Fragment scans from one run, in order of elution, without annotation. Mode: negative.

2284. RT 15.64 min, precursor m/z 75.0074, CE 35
58.509	2
58.634	2
68.558	2
70.233	2
72.992	4
73.028	4
75.007	100

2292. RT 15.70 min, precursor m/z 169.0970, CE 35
55.934	6
125.096	23
169.097	100

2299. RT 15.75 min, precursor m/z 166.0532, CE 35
56.994	2
60.992	5
68.994	19
79.956	38
80.964	4
122.966	17
140.977	8
166.053	100

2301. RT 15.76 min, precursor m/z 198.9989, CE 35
58.993	20
68.994	25
128.995	100
146.986	15
154.959	9
176.941	5

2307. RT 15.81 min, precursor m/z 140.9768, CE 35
74.992	100
75.993	6

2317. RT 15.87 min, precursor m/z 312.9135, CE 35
60.992	12
99.858	4
140.964	14
158.975	5
166.053	21
180.957	7
188.938	46
206.949	16
246.929	100
276.881	7
290.316	4
294.901	15
312.910	17

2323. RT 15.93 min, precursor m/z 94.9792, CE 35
76.969	100
94.979	70

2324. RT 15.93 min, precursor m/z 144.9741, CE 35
56.994	100
60.992	13
83.049	5
99.041	4
100.984	16
101.059	9

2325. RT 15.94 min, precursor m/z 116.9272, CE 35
59.012	2
60.992	34
72.968	15
73.028	18
74.992	5
90.970	2
99.007	2
99.924	18
116.927	100

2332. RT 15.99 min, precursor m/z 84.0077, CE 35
60.557	99
69.538	100
70.603	93
72.847	92

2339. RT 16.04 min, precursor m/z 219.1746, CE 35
219.098	1
219.131	1
219.175	100
219.264	1

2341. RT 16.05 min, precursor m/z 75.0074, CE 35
69.148	2
73.028	3
75.007	100

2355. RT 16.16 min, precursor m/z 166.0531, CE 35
56.994	5
60.992	18
68.994	23
79.956	33
122.966	55
140.977	31
166.053	100

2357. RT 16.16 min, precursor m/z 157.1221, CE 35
90.970	75
113.060	9
113.096	5
157.122	100

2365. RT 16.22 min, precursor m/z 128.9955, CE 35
58.992	79
59.012	6
68.994	78
85.028	5
85.065	3
101.071	5
128.995	100

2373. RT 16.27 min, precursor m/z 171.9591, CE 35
59.971	5
65.995	23
69.048	5
111.080	11
154.946	100
154.959	25

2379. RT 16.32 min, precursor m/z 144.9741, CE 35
56.994	100
60.992	14
100.984	18

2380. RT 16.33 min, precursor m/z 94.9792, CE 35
76.969	100
94.979	77

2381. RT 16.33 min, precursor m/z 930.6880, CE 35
95.095	23
188.939	39
240.091	27
327.822	23
612.794	50
718.757	100

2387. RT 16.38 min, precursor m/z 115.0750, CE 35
56.994	8
59.012	8
59.984	27
68.994	22
71.012	100
71.049	21
73.039	5
74.992	9
87.055	5
115.075	28

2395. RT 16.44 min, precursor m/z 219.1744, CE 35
219.090	1
219.139	1
219.175	100
219.220	1
219.247	1

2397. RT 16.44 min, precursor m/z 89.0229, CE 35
50.281	2
54.669	2
62.841	2
73.115	2
74.220	2
79.288	3
89.023	100

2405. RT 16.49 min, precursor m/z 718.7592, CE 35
109.973	7
188.939	64
206.234	10
206.949	17
216.977	9
294.902	11
305.675	8
377.123	10
397.446	9
400.866	100
485.130	10
506.831	86
612.792	29

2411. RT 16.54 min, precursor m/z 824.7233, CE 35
68.090	5
96.029	4
188.938	5
215.084	5
336.242	4
400.866	23
506.830	36
612.795	100
718.762	33

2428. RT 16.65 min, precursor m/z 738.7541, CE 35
52.975	63
82.002	60
84.922	64
206.947	93
243.882	69
291.072	73
313.133	70
387.004	100
488.473	98
511.660	83
723.397	98

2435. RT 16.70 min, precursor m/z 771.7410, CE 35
188.939	100
271.913	74
394.051	74
497.866	80

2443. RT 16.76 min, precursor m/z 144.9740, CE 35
56.994	100
60.992	13
100.984	19

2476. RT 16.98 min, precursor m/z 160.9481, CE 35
60.992	100
72.968	66
116.958	15

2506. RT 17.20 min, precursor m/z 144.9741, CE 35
56.994	100
60.992	15
100.984	19

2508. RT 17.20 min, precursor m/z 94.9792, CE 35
76.969	100
94.979	77

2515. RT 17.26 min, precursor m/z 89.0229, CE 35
51.040	2
56.956	3
59.012	6
89.023	100

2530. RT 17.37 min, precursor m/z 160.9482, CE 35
60.992	100
72.968	67
116.958	13

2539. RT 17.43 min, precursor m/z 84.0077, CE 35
57.975	68
59.962	100
60.038	90
60.044	83
63.927	80
71.927	82
74.017	89

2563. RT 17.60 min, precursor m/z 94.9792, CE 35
76.969	100
94.979	69

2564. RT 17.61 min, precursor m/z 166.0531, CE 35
56.994	3
60.992	9
68.994	27
79.956	33
80.964	3
122.031	2
122.966	30
140.977	16
166.053	100

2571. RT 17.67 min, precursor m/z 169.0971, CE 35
71.012	7
125.096	19
139.827	6
166.802	8
169.097	100

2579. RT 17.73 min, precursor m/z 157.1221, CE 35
56.994	5
60.992	6
67.002	3
70.964	2
74.992	59
75.993	8
78.957	3
90.970	38
113.059	8
157.122	100

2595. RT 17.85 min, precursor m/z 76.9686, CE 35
57.149	1
58.970	2
59.984	2
61.766	1
73.858	1
76.969	100

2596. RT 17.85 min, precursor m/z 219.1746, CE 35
94.992	1
219.175	100

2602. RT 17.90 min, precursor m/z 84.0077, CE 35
71.485	84
74.297	100

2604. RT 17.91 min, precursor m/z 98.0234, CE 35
60.992	4
80.962	4
84.002	4
96.102	4
98.023	100

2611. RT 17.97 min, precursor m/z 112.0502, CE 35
53.933	5
54.891	6
68.994	81
112.050	100

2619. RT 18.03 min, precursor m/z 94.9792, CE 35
76.969	100
94.979	79

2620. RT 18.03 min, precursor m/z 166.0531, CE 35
60.992	2
68.994	22
79.956	33
80.964	3
122.966	8
140.977	4
166.053	100

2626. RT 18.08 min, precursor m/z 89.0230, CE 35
59.013	5
65.981	2
71.012	4
73.010	3
89.023	100

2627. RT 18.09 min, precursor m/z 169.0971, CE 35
71.012	8
125.096	16
142.122	7
169.097	100

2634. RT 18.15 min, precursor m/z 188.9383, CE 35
56.994	69
59.984	12
63.904	3
92.896	3
99.041	3
114.963	16
148.961	10
188.938	100

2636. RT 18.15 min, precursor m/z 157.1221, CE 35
74.992	37
75.993	5
78.958	4
90.970	100
157.122	49

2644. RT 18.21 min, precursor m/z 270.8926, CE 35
95.042	6
166.053	11
252.881	15
270.892	100

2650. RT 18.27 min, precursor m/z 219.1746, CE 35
78.958	1
94.992	1
219.175	100

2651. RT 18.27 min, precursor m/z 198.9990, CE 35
58.993	24
60.992	5
68.994	32
128.995	100
146.986	16
154.959	12

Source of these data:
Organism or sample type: Mus musculus
MS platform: Thermo Q Exactive Orbitrap
Study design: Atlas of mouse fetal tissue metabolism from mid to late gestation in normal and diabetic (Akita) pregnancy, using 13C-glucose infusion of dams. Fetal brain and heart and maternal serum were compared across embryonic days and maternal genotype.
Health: normal pregnancy (euglycemic)
Treatment: 13C-glucose infusion of dam for 3 hours
Genotype: wild type dam
Material: fetal brain
Time: embryonic day 10
Project: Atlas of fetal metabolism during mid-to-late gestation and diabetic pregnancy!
